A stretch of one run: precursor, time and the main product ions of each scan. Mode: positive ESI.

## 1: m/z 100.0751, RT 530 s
100.0768	100
100.1116	47

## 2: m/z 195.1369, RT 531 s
89.0606	58
113.0597	20
151.1131	39
195.1335	100

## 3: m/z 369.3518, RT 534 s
91.0534	37
106.0762	31
149.1247	25
209.1141	28
209.1489	33
225.2239	26
259.2388	25
355.0742	45
367.3324	36
369.3477	100

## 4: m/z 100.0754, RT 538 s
99.0534	19
100.0738	100

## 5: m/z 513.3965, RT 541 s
123.1166	18
142.9376	35
161.1288	14
175.1440	20
190.1547	18
191.1809	64
203.1792	51
263.1912	14
453.3713	29
513.3892	100

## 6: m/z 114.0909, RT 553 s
113.0679	13
114.0337	16
114.0916	100

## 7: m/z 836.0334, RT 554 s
117.0899	49
174.1556	32
175.1303	31
272.1916	47
301.2331	26
319.9339	33
345.3143	24
807.9874	49
833.6210	48
836.0287	100

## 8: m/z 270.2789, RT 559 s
130.0853	17
173.1191	12
211.1290	12
251.1992	11
252.2043	11
268.2615	12
270.2760	100

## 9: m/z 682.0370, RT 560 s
115.1114	37
117.0925	31
137.1058	20
171.1356	21
285.2810	20
597.9479	64
599.9426	46
641.0382	19
679.4687	30
679.5399	100

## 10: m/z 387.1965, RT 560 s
145.0894	21
167.0469	19
175.1460	13
265.1443	15
284.1957	18
368.9953	13
385.2163	13
385.2492	34
385.2972	15
387.1992	100

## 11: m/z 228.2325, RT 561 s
99.0779	20
109.0984	24
141.0548	16
183.0672	20
191.1363	16
192.0982	16
228.2302	100

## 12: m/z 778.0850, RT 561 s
297.9261	8
317.9364	6
429.9634	5
449.9584	7
561.9641	13
693.9903	100
694.9980	13
736.0445	28
737.0521	7
778.0876	52

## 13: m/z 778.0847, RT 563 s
317.9356	7
337.9469	6
429.9594	6
449.9669	9
541.9684	7
561.9750	15
693.9925	100
694.9944	17
736.0385	30
778.0922	27

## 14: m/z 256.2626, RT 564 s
101.0592	63
135.1144	72
211.0966	88
213.0732	95
214.1015	100
228.0637	74
239.1447	64
239.2369	48
251.9044	58

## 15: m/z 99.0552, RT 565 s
98.9447	20
99.0568	100
99.3780	12

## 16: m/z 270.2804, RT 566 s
163.1137	7
209.1195	8
211.1257	9
213.0740	9
221.9830	3
230.2379	9
235.1324	2
270.2823	100

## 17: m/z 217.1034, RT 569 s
105.0346	15
157.0939	14
159.9707	28
217.1068	100

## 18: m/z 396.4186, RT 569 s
79.0537	92
109.1026	57
122.1015	100
124.0956	90
147.1186	97
205.1166	51
251.1556	88
265.1122	75
299.1494	69
323.2582	59

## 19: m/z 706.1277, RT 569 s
231.1960	32
233.1748	33
241.9427	23
267.1706	26
283.2597	42
291.2054	26
355.9609	29
407.2979	24
579.9799	100
706.1180	73

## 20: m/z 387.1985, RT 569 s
167.0481	9
190.1310	17
195.0941	10
209.1959	11
263.1693	11
266.1714	10
339.3465	13
385.2532	35
385.2891	9
387.1979	100

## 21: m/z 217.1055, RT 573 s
157.9809	19
159.0309	14
217.1072	100

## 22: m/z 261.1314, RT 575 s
155.1447	12
159.0653	20
165.0909	13
176.0589	21
184.0976	11
259.0789	25
259.1046	14
261.1339	100

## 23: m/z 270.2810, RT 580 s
83.0860	12
149.1005	8
158.1474	7
201.1270	7
211.1358	6
233.1686	7
240.2346	6
253.1502	8
268.2607	14
270.2828	100

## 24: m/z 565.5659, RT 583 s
281.2983	10
282.2823	95
299.3070	19
300.3112	13
309.3306	28
310.3160	100
311.3152	19
327.3350	9
551.5273	9
565.5729	69

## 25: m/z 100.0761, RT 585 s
99.0537	13
100.0590	15
100.0759	100
100.1124	21

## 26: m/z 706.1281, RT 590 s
95.0887	24
99.0825	29
109.0549	23
115.0745	26
117.0924	25
174.1556	21
579.9876	100
580.9941	38
622.0345	35
664.0762	46

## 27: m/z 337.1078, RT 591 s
111.0766	22
123.0805	21
200.0778	29
247.0405	19
257.1678	19
296.2860	18
303.3049	20
321.3156	19
335.1797	25
337.1104	100

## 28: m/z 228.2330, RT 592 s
109.0731	10
109.0975	12
127.1157	11
133.1017	13
153.0798	2
175.1466	14
182.9585	10
187.0754	9
209.1566	8
228.2357	100

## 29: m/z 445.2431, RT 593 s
165.1227	22
180.0590	19
185.0783	18
202.0240	25
211.1532	23
229.1029	16
431.8602	19
443.2954	40
443.3456	39
445.2407	100

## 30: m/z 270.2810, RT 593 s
119.0818	100
200.0778	87
223.9664	69
240.1259	68
240.2353	37
251.1302	35
252.1750	80

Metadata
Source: Homo sapiens
MS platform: maXis
Preparation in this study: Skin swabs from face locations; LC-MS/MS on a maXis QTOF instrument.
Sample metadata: material: facial skin swab; treatment: Colgate facial cleanser; time: day 14, 24 hours after use
Study: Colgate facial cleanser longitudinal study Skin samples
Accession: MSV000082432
